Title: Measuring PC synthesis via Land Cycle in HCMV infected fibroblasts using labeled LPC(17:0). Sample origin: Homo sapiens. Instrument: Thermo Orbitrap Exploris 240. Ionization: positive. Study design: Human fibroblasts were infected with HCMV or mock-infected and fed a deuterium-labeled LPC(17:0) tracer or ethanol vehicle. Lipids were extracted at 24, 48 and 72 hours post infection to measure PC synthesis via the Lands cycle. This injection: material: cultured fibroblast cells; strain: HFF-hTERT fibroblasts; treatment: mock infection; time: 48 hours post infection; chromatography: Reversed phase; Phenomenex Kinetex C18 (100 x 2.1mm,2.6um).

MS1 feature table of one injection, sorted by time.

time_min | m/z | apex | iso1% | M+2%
13.89 | 1047.005 | 7.6e4 | 75 | -
13.92 | 988.926 | 2.0e5 | 71 | 30
13.92 | 1202.834 | 6.4e4 | 118 | -
13.93 | 1073.021 | 1.2e5 | 71 | 35
13.93 | 850.837 | 6.4e4 | 60 | -
13.94 | 1429.241 | 5.5e4 | 103 | -
13.98 | 1014.942 | 7.3e4 | 68 | 44
13.99 | 1432.258 | 5.4e4 | 52 | -
14.02 | 904.942 | 5.2e5 | 55 | 20
14.02 | 803.821 | 2.4e5 | 53 | 15
14.02 | 825.803 | 2.1e5 | 63 | 23
14.02 | 820.848 | 1.9e5 | 71 | 26
14.02 | 890.926 | 9.4e4 | 73 | -
14.02 | 1431.252 | 7.3e4 | - | -
14.05 | 760.585 | 1.2e5 | - | -
14.06 | 1239.845 | 5.1e4 | 131 | -
14.12 | 838.837 | 1.2e5 | 70 | -
14.12 | 1457.273 | 5.4e4 | - | -
14.13 | 759.699 | 8.5e4 | 77 | -
14.13 | 754.743 | 5.4e4 | - | -
14.14 | 369.352 | 1.5e5 | - | -
14.14 | 370.355 | 6.2e4 | - | -
14.15 | 780.759 | 2.6e5 | 60 | 20
14.15 | 850.838 | 5.4e4 | - | -
14.16 | 864.853 | 2.8e5 | 71 | 24
14.16 | 785.715 | 2.1e5 | 53 | -
14.31 | 1314.362 | 8.2e4 | 111 | -
14.36 | 1459.285 | 5.3e4 | 65 | -
14.38 | 831.853 | 1.2e5 | 52 | -
14.39 | 932.973 | 2.9e5 | 73 | 29
14.40 | 853.835 | 1.3e5 | 64 | -
14.40 | 848.879 | 1.2e5 | 69 | 25
14.41 | 918.957 | 6.6e4 | - | -
14.42 | 1351.372 | 6.5e4 | 89 | -
14.46 | 701.253 | 5.1e4 | - | -
14.51 | 1281.052 | 8.8e4 | 83 | 62
14.51 | 1365.146 | 6.4e4 | 74 | -
14.53 | 866.869 | 7.0e4 | 66 | -
14.53 | 546.360 | 6.8e4 | - | -
14.55 | 1388.382 | 5.1e4 | 151 | -
14.57 | 1390.383 | 5.5e4 | 93 | -
14.65 | 1426.890 | 7.5e4 | - | -
14.65 | 1427.392 | 5.5e4 | 58 | -
14.74 | 954.849 | 5.4e4 | - | -
14.75 | 961.004 | 9.3e4 | 86 | -
14.75 | 1263.187 | 6.3e4 | 93 | 46
14.75 | 859.884 | 5.4e4 | - | -
14.76 | 876.911 | 7.5e4 | 50 | -
14.97 | 1536.920 | 6.2e4 | 93 | -
15.11 | 989.035 | 6.8e4 | 89 | -
15.12 | 441.298 | 8.7e4 | - | -
15.19 | 1331.250 | 9.5e4 | 116 | 46
15.31 | 1685.458 | 6.4e4 | 77 | 50
15.46 | 660.614 | 5.9e4 | - | -
15.59 | 1399.312 | 5.6e4 | 100 | -
15.70 | 648.526 | 6.1e4 | - | -
15.70 | 933.868 | 5.6e4 | - | -
15.87 | 531.462 | 5.9e4 | - | -
16.04 | 517.447 | 8.8e4 | - | -
16.20 | 559.494 | 5.5e4 | - | -
16.29 | 811.758 | 5.9e4 | - | -
16.29 | 968.863 | 5.7e4 | - | -
16.42 | 768.708 | 5.8e4 | - | -
16.42 | 678.364 | 5.2e4 | - | -
16.50 | 497.382 | 1.1e5 | - | -
16.51 | 521.439 | 8.6e4 | - | -
16.59 | 512.264 | 5.3e4 | - | -
16.62 | 228.232 | 6.1e4 | - | -
16.64 | 426.343 | 5.3e4 | - | -
16.70 | 441.189 | 5.8e4 | - | -
16.73 | 470.369 | 7.1e4 | - | -
16.82 | 642.343 | 5.6e4 | - | -
16.82 | 613.515 | 5.3e4 | - | -
16.82 | 439.462 | 5.3e4 | - | -
16.85 | 718.531 | 6.1e4 | - | -
16.94 | 536.400 | 9.6e4 | - | -
17.03 | 933.867 | 5.3e4 | - | -
17.09 | 423.214 | 4.4e5 | - | -
17.10 | 400.181 | 5.1e5 | - | -
17.10 | 483.272 | 3.2e5 | - | -
17.15 | 417.144 | 7.6e4 | - | -
17.29 | 419.262 | 1.5e5 | - | -
17.30 | 665.308 | 7.0e4 | - | -
17.30 | 579.272 | 5.1e4 | - | -
17.35 | 503.414 | 5.6e4 | - | -
17.36 | 646.474 | 5.4e4 | - | -
17.44 | 720.411 | 5.4e4 | - | -
17.45 | 472.217 | 7.3e4 | - | -
17.52 | 405.210 | 7.6e4 | - | -
17.53 | 489.225 | 6.5e5 | - | -
17.53 | 382.171 | 1.6e5 | - | -
17.53 | 713.648 | 1.0e5 | - | -
17.53 | 341.269 | 8.2e4 | - | -
17.56 | 353.266 | 5.3e4 | - | -
17.64 | 428.176 | 9.3e4 | - | -
17.65 | 725.366 | 1.0e5 | - | -
17.66 | 683.319 | 1.4e5 | - | -
17.66 | 401.184 | 9.0e4 | - | -
17.69 | 484.155 | 1.4e5 | - | -
17.69 | 560.479 | 8.9e4 | - | -
